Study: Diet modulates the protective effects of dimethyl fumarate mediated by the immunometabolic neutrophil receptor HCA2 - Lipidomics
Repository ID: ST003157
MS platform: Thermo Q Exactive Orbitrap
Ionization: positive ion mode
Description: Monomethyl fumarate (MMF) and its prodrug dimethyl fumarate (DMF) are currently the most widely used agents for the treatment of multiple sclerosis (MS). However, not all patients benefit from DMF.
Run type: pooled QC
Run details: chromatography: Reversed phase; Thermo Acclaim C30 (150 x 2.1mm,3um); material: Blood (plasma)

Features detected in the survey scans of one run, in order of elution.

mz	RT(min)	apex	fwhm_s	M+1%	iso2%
1149.5511	7.99	3.4e5	15	84	-
715.5739	7.99	3.3e5	13	-	-
1171.5319	7.99	3.2e5	15	82	-
474.3119	7.99	3.2e5	8	-	-
936.6529	7.99	3.0e5	22	-	-
1090.5145	7.99	2.7e5	14	-	-
1207.8317	7.99	2.7e5	10	-	-
1144.4878	7.99	2.3e5	23	-	-
518.9596	7.99	2.0e5	11	-	-
1120.7126	7.99	1.8e5	17	-	-
986.5122	7.99	1.7e5	17	-	-
1018.4669	7.99	1.4e5	9	90	-
840.6186	7.99	1.4e5	20	-	-
1036.9131	7.99	1.4e5	12	-	-
954.4790	7.99	1.3e5	15	-	-
902.5733	8.03	3.5e6	11	53	15
907.5291	8.03	2.3e6	11	58	17
878.5668	8.03	2.2e6	25	46	-
782.6434	8.03	2.0e6	15	44	-
820.5234	8.03	1.9e6	12	46	-
929.5102	8.03	1.4e6	14	55	19
886.5515	8.03	1.3e6	11	51	-
885.5465	8.03	1.1e6	11	-	-
782.6289	8.03	1.0e6	14	48	-
862.5082	8.03	9.0e5	15	69	57
1195.3284	8.03	5.7e5	11	143	-
997.4998	8.03	5.7e5	14	77	34
1560.0959	8.03	5.7e5	12	87	-
530.3742	8.03	5.3e5	12	37	-
1654.0950	8.03	4.5e5	9	63	-
764.5215	8.03	4.3e5	10	46	-
782.4504	8.03	3.5e5	15	-	-
946.5551	8.03	3.2e5	17	51	-
794.0579	8.03	3.0e5	11	-	-
810.5979	8.03	2.8e5	11	56	-
914.6373	8.03	2.6e5	19	124	-
866.5191	8.03	2.3e5	11	-	-
1133.4727	8.03	2.1e5	10	66	-
1127.5696	8.03	1.9e5	15	-	-
1183.3268	8.03	1.7e5	12	-	-
934.5053	8.03	1.7e5	8	-	-
828.6112	8.03	1.7e5	14	-	-
990.4359	8.03	1.6e5	17	-	-
852.5584	8.06	1.9e6	11	45	-
790.5343	8.06	1.3e6	14	67	-
835.5324	8.06	8.1e5	11	-	-
664.5271	8.06	4.4e5	17	-	-
1661.0449	8.06	2.5e5	20	76	-
1639.0674	8.06	2.3e5	19	121	-
708.5357	8.06	2.2e5	9	-	-
814.5698	8.06	1.8e5	13	-	-
844.5843	8.06	1.7e5	9	-	-
1022.5297	8.06	1.6e5	14	-	-
857.5166	8.11	1.4e6	11	69	-
879.4951	8.11	1.1e6	11	45	-
781.6428	8.11	7.2e5	11	-	-
947.4812	8.11	5.0e5	11	48	-
1015.4706	8.11	3.3e5	11	37	-
777.5869	8.11	2.8e5	11	-	-
779.6052	8.11	1.9e5	19	-	-
718.5815	8.11	1.7e5	9	-	-
556.5302	8.11	1.6e5	9	-	-
1083.4593	8.11	1.3e5	13	69	-
1212.4726	8.11	1.2e5	19	-	-
507.4015	8.16	4.8e5	11	37	-
892.6264	8.16	1.7e5	22	118	-
1476.8560	8.18	8.1e5	12	94	43
1498.8377	8.18	5.7e5	12	85	52
1493.8837	8.18	4.6e5	12	84	40
666.6016	8.18	1.5e5	26	-	-
601.5182	8.21	2.0e6	12	44	10
866.4901	8.21	1.1e6	12	58	13
822.5264	8.21	7.9e5	15	54	18
883.5302	8.21	7.0e5	12	67	-
905.5125	8.21	6.1e5	12	45	-
629.3722	8.21	4.8e5	8	48	-
882.5983	8.21	3.9e5	18	63	-
934.4755	8.21	3.8e5	10	46	-
973.5026	8.21	1.8e5	10	56	-
1070.4523	8.21	1.6e5	8	54	-
1041.4864	8.21	1.6e5	6	-	-
791.6039	8.21	1.5e5	10	-	-
1626.0685	8.21	1.4e5	10	-	-
691.4847	8.21	1.3e5	10	-	-
794.5681	8.24	3.9e6	19	50	13
839.5530	8.24	2.5e6	15	51	15
844.5081	8.24	1.4e6	10	47	-
607.3899	8.24	7.0e5	10	46	-
551.3273	8.24	1.7e5	10	-	-
762.5397	8.26	3.1e5	13	43	-
1002.4627	8.26	2.9e5	10	56	-
838.4943	8.26	1.4e5	9	-	-
1649.0525	8.26	1.4e5	10	96	-
870.6135	8.26	1.3e5	10	116	-
904.4797	8.26	1.1e5	10	-	-
1118.4703	8.26	1.0e5	10	-	-
846.5212	8.28	2.4e6	17	46	-
740.5582	8.28	2.0e6	15	39	-
1192.8015	8.28	1.0e6	11	75	-
816.5884	8.28	8.3e5	14	59	-
834.5257	8.28	7.0e5	11	-	-
914.5080	8.28	5.3e5	7	50	18
740.5219	8.28	4.8e5	11	-	-
1197.7559	8.28	4.3e5	9	94	-
982.4975	8.28	2.9e5	9	43	-
756.4968	8.28	2.8e5	9	-	-
836.4926	8.28	2.8e5	9	-	-
714.5418	8.28	2.8e5	11	-	-
766.5342	8.32	3.1e6	14	46	-
1236.8381	8.32	2.4e6	9	76	26
649.5171	8.32	1.5e6	12	44	-
865.5687	8.32	7.6e5	12	59	-
1955.3143	8.32	6.1e5	9	128	71
826.5942	8.32	5.0e5	11	-	-
1982.3341	8.32	4.8e5	9	-	-
870.5237	8.32	4.7e5	9	55	-
892.5060	8.32	2.7e5	7	68	-
622.4790	8.32	2.4e5	7	-	-
845.6716	8.32	1.8e5	7	-	-
849.5421	8.32	1.7e5	7	-	-
762.5036	8.32	1.2e5	7	-	-
805.6178	8.36	2.2e6	12	-	-
827.5967	8.36	9.1e5	18	-	-
2005.3296	8.39	3.1e6	10	94	84
852.5569	8.39	1.4e6	13	-	-
792.5492	8.39	1.4e6	41	-	-
844.5209	8.44	4.0e6	16	56	-
1562.1091	8.44	3.3e6	14	-	-
1214.3309	8.44	3.2e6	12	37	-
1128.8341	8.44	2.9e6	12	-	-
1589.1321	8.44	2.7e6	16	-	-
1610.1065	8.44	2.5e6	16	76	-
847.5985	8.44	2.4e6	10	44	-
829.0482	8.44	2.3e6	14	-	-
1585.1028	8.44	2.1e6	14	-	-
793.5417	8.44	2.1e6	19	-	-
1265.3214	8.44	1.7e6	14	116	-
1658.1163	8.44	1.7e6	12	71	-
766.5721	8.44	1.6e6	13	37	-
913.5243	8.44	1.6e6	21	35	-
1624.6214	8.44	1.5e6	8	-	-
886.5052	8.44	1.4e6	21	-	-
1576.1257	8.44	1.2e6	17	92	-
666.4819	8.44	1.1e6	16	-	-
1652.0900	8.44	9.2e5	16	95	-
1206.8254	8.44	6.9e5	10	-	-
1677.0798	8.44	6.8e5	18	-	-
790.5744	8.44	6.7e5	18	-	-
861.5298	8.44	5.8e5	14	-	-
888.5082	8.44	5.6e5	14	-	-
1459.1181	8.44	4.0e5	19	-	-
1634.6116	8.49	5.0e6	12	-	-
1179.8323	8.49	4.7e6	12	115	-
1231.3296	8.49	4.5e6	12	129	-
1702.0947	8.49	4.0e6	14	109	47
1599.1044	8.49	2.9e6	12	92	-
1428.1211	8.49	2.6e6	12	109	57
1582.6115	8.49	2.1e6	12	216	-
1406.1383	8.49	1.8e6	12	80	-
1623.1122	8.49	1.7e6	12	-	-
1248.3204	8.49	1.6e6	12	-	-
964.5198	8.49	1.6e6	19	74	-
1535.1485	8.49	1.5e6	14	-	-
685.5610	8.49	1.5e6	16	43	-
1596.1250	8.49	1.4e6	14	-	-
1220.3419	8.49	1.3e6	14	-	-
1636.6227	8.49	1.3e6	12	-	-
818.0553	8.49	1.2e6	12	112	-
1596.6233	8.49	1.1e6	14	-	-
1607.1055	8.49	1.1e6	12	-	-
769.4764	8.49	9.3e5	16	-	-
865.6172	8.49	8.8e5	16	57	-
910.5491	8.49	8.3e5	21	68	-
1682.1009	8.49	7.8e5	14	-	-
741.5284	8.49	7.7e5	19	-	-
781.6458	8.49	6.4e5	10	-	-
742.5309	8.49	6.1e5	16	-	-
1032.5109	8.49	5.6e5	21	-	-
800.5792	8.49	4.9e5	31	-	-
1195.5344	8.49	4.3e5	18	-	-
1174.5575	8.49	4.3e5	10	-	-
890.5215	8.49	4.2e5	21	-	-
776.5758	8.53	3.2e6	17	42	-
1557.1287	8.53	2.2e6	14	92	54
1244.8404	8.53	1.6e6	12	108	-
777.0502	8.53	1.2e6	14	-	-
1647.1046	8.53	1.0e6	12	-	-
716.5547	8.53	1.0e6	17	-	-
1219.3235	8.53	5.1e5	12	-	-
1512.0899	8.59	2.1e6	8	105	-
1534.0741	8.59	1.4e6	11	79	-
522.5956	8.63	4.0e6	14	47	-
1570.2190	8.63	3.7e6	10	-	-
815.5498	8.63	2.9e6	14	54	-
922.5500	8.63	2.6e6	16	54	-
1464.1957	8.63	2.2e6	7	-	-
802.5921	8.63	1.4e6	23	60	-
1400.8232	8.63	1.1e6	10	-	-
1536.1622	8.63	1.1e6	13	-	-
1686.1419	8.63	1.1e6	11	119	-
798.5255	8.63	1.0e6	14	63	-
870.5424	8.63	8.4e5	14	56	-
828.6103	8.67	4.8e6	10	42	-
1592.2052	8.67	4.5e6	10	100	48
759.6192	8.67	3.0e6	10	-	-
1476.2836	8.67	2.6e6	10	92	-
701.5542	8.67	1.2e6	10	31	-
896.6013	8.67	1.0e6	10	-	-
720.6335	8.67	9.1e5	10	62	-
796.5080	8.67	7.1e5	14	-	-
842.4903	8.67	5.4e5	10	-	-
736.6333	8.67	4.7e5	10	-	-
625.5173	8.70	4.9e6	17	55	-
841.5678	8.70	2.9e6	14	48	-
1470.1895	8.70	2.2e6	11	-	-
1560.0854	8.70	1.7e6	10	117	-
822.5210	8.76	4.5e6	16	-	-
739.5978	8.76	4.1e6	16	43	-
1543.1962	8.76	2.5e6	9	-	-
751.5716	8.76	1.8e6	9	-	-
824.5388	8.76	9.3e5	11	-	-
1520.2068	8.82	4.1e6	14	86	-
1611.1082	8.82	2.2e6	10	-	-
1488.0911	8.82	1.7e6	10	-	-
623.5025	8.82	1.5e6	10	-	-
1979.3957	8.87	4.9e6	14	47	42
575.5013	8.87	4.5e6	18	-	-
1604.5969	8.87	3.7e6	24	106	-
1968.8829	8.87	3.5e6	14	-	-
1578.1013	8.87	3.3e6	18	-	-
1654.0932	8.87	3.1e6	14	98	57
820.5239	8.87	3.1e6	18	-	-
2370.6659	8.87	3.0e6	14	84	-
1579.0801	8.87	2.8e6	25	-	-
1967.4026	8.87	2.6e6	22	111	-
805.0520	8.87	2.5e6	14	-	-
1965.8852	8.87	2.4e6	31	-	-
1566.5978	8.87	2.3e6	18	-	-
793.5562	8.87	2.1e6	14	-	-
2357.6705	8.87	2.1e6	11	-	-
2371.1746	8.87	1.7e6	24	152	-
1958.3838	8.87	1.4e6	18	-	-
1629.0881	8.87	1.3e6	14	-	-
797.5860	8.87	7.4e5	16	-	-
742.5575	8.93	4.6e6	14	-	-
1991.3955	8.93	4.2e6	22	-	-
569.5381	8.93	3.7e6	14	-	-
2372.6743	8.93	3.6e6	18	-	-
1991.8952	8.93	3.3e6	14	-	-
1979.8999	8.93	3.1e6	14	-	-
2381.6688	8.93	2.9e6	14	-	-
1633.1029	8.93	1.1e6	14	-	-
1638.1391	9.00	4.0e6	14	-	-
1183.8313	9.00	3.0e6	25	197	-
1601.1264	9.00	2.9e6	14	-	-
1640.1532	9.00	2.6e6	11	-	-
1981.8875	9.00	2.5e6	22	-	-
1989.8924	9.00	2.2e6	31	193	-
2413.6609	9.00	1.3e6	35	-	-
2333.6709	9.06	4.7e6	18	-	-
2345.6732	9.06	4.4e6	28	121	95
1500.1167	9.06	4.0e6	15	93	-
1562.6092	9.06	3.7e6	24	-	-
1967.8981	9.06	3.4e6	24	-	-
2319.6738	9.06	3.0e6	24	-	-
2346.1736	9.06	2.6e6	22	201	-
1941.3932	9.06	2.6e6	24	259	-
1609.1131	9.06	2.4e6	27	-	-
1975.8773	9.06	2.2e6	28	-	-
1598.1012	9.06	2.1e6	24	-	-
1584.1016	9.06	1.7e6	31	-	-
2357.1613	9.06	1.6e6	28	-	-
1952.3865	9.11	5.0e6	21	-	-
1490.1098	9.11	4.8e6	18	-	-
2334.1767	9.11	4.5e6	10	-	-
758.4350	9.11	4.2e6	14	-	-
1952.8952	9.11	3.5e6	21	94	-
1959.8833	9.11	3.1e6	20	81	42
1585.1054	9.11	3.0e6	24	130	-
1950.8791	9.11	2.9e6	21	159	-
1567.5907	9.11	2.8e6	24	-	-
1572.0938	9.11	2.7e6	27	197	-
1579.5973	9.11	2.3e6	24	106	-
2307.6730	9.11	2.2e6	24	331	-
1570.0865	9.11	2.1e6	25	-	-
2338.6681	9.11	2.1e6	31	69	-
2356.6669	9.11	2.0e6	31	-	-
2332.6723	9.11	1.9e6	21	-	-
2341.6607	9.11	1.9e6	21	109	-
2344.6694	9.11	1.7e6	24	-	-
2343.1611	9.11	1.6e6	22	204	-
1606.6064	9.11	1.5e6	31	220	-
2275.6955	9.18	4.1e6	14	-	-
1960.3849	9.18	3.5e6	28	-	-
721.4766	9.18	2.8e6	14	-	-
1582.0976	9.18	2.7e6	35	-	-
781.0519	9.18	2.6e6	16	-	-
1193.3219	9.18	2.3e6	16	153	-
1206.3239	9.18	2.1e6	23	130	-
2351.6564	9.18	2.0e6	24	87	-
1948.3845	9.18	1.9e6	21	-	-
2364.6489	9.18	1.6e6	28	68	-
1986.3870	9.18	1.6e6	31	-	-
2330.1602	9.18	1.3e6	18	242	-
1956.4098	9.22	4.7e6	17	75	-
1955.9093	9.22	4.3e6	27	105	-
2335.6924	9.22	3.7e6	9	-	-
1549.1235	9.22	3.6e6	13	-	-
1606.0979	9.22	3.6e6	38	92	72
1964.3897	9.22	3.5e6	16	142	-
1594.1679	9.22	3.0e6	31	-	-
769.5603	9.22	2.6e6	20	96	-
1985.8892	9.22	2.5e6	16	-	-
2348.1823	9.22	1.9e6	25	158	-
651.5316	9.22	1.8e6	16	-	-
1971.8910	9.22	1.3e6	31	123	-
770.5645	9.28	4.6e6	23	-	-
1577.1259	9.28	4.6e6	37	98	-
1598.6179	9.28	3.6e6	20	63	-
1599.1207	9.28	3.0e6	35	-	-
1579.1458	9.28	2.8e6	13	-	-
1958.8940	9.28	2.4e6	27	-	-
1597.1040	9.28	2.3e6	37	-	-
1526.1088	9.28	1.2e6	13	-	-
1215.3267	9.28	1.2e6	13	-	-
1632.1130	9.33	4.0e6	23	81	45
577.5185	9.33	3.7e6	13	-	-
625.5170	9.33	3.1e6	19	-	-
1524.0941	9.33	2.1e6	13	-	-
793.5582	9.33	1.6e6	13	127	-
854.5708	9.33	1.4e6	13	-	-
828.5468	9.33	8.8e5	13	-	-
766.5361	9.39	3.4e6	19	57	-
717.5913	9.39	2.5e6	13	-	-
842.5658	9.39	1.7e6	16	-	-
842.6277	9.44	2.5e6	12	57	-
720.5538	9.49	3.8e6	15	48	-
1627.1525	9.49	1.4e6	25	104	62
860.5730	9.49	9.0e5	31	-	-
753.5206	9.54	4.9e6	13	40	-
1527.1929	9.54	4.2e6	13	-	-
716.5190	9.54	4.0e6	12	52	-
1544.6878	9.54	3.8e6	9	112	-
1167.8826	9.54	3.3e6	12	106	-
1572.1785	9.54	3.3e6	28	-	-
1179.3834	9.54	3.3e6	9	153	-
1153.3987	9.54	2.7e6	9	-	-
764.6028	9.54	2.3e6	9	51	-
1547.1671	9.54	2.0e6	32	80	-
575.5000	9.54	1.5e6	12	-	-
1182.8631	9.54	1.5e6	22	81	-
1559.6721	9.54	1.4e6	13	127	-
1599.6591	9.54	1.2e6	13	115	-
1579.1692	9.54	1.2e6	19	85	-
1651.1556	9.54	1.0e6	19	-	-
1196.8747	9.54	7.9e5	22	-	-
751.5985	9.59	4.8e6	16	-	-
1499.1691	9.59	2.5e6	10	89	-
1638.1378	9.59	2.2e6	19	111	-
1533.6787	9.59	2.0e6	13	-	-
1611.6643	9.59	1.9e6	13	51	-
1572.6759	9.59	1.4e6	13	64	-
1607.1600	9.59	1.4e6	13	55	-
1612.1637	9.59	1.3e6	16	-	-
1548.6654	9.59	1.3e6	13	207	-
1194.8692	9.59	1.3e6	19	102	-
1661.1346	9.59	1.2e6	19	-	-
1624.1545	9.59	1.1e6	16	-	-
791.0817	9.59	8.8e5	25	-	-
2447.7392	9.59	8.1e5	13	-	-
1774.1170	9.64	3.6e6	10	139	64
1796.0961	9.64	2.8e6	10	63	-
1693.1213	9.64	2.7e6	14	78	-
1717.1169	9.64	2.7e6	14	57	42
1684.1292	9.64	2.4e6	16	108	59
1576.1595	9.64	1.4e6	16	139	-
341.3035	9.64	1.4e6	10	-	-
1622.1498	9.64	1.2e6	19	112	-
792.0802	9.64	1.1e6	19	-	-
1602.1564	9.64	9.1e5	19	137	-
846.5421	9.64	8.3e5	22	-	-
1614.1386	9.71	3.0e6	22	87	-
1609.1920	9.71	1.7e6	13	86	-
1520.1826	9.71	1.5e6	16	-	-
1715.0970	9.71	1.0e6	16	122	-
1722.1566	9.71	9.2e5	10	-	-
1818.0801	9.71	8.6e5	16	-	-
1196.3728	9.71	8.5e5	22	-	-
1208.3774	9.71	7.5e5	13	-	-
838.6101	9.71	6.2e5	13	-	-
1739.1059	9.71	5.8e5	13	-	-
1670.1249	9.71	5.4e5	31	-	-
931.5240	9.76	2.6e6	16	51	-
768.5500	9.76	1.6e6	22	-	-
999.5120	9.76	8.5e5	9	-	-
823.5442	9.76	5.1e5	12	-	-
788.5555	9.81	3.7e6	12	49	-
692.5578	9.81	2.8e6	21	40	-
898.5516	9.81	1.8e6	22	39	-
924.5699	9.81	1.4e6	14	-	-
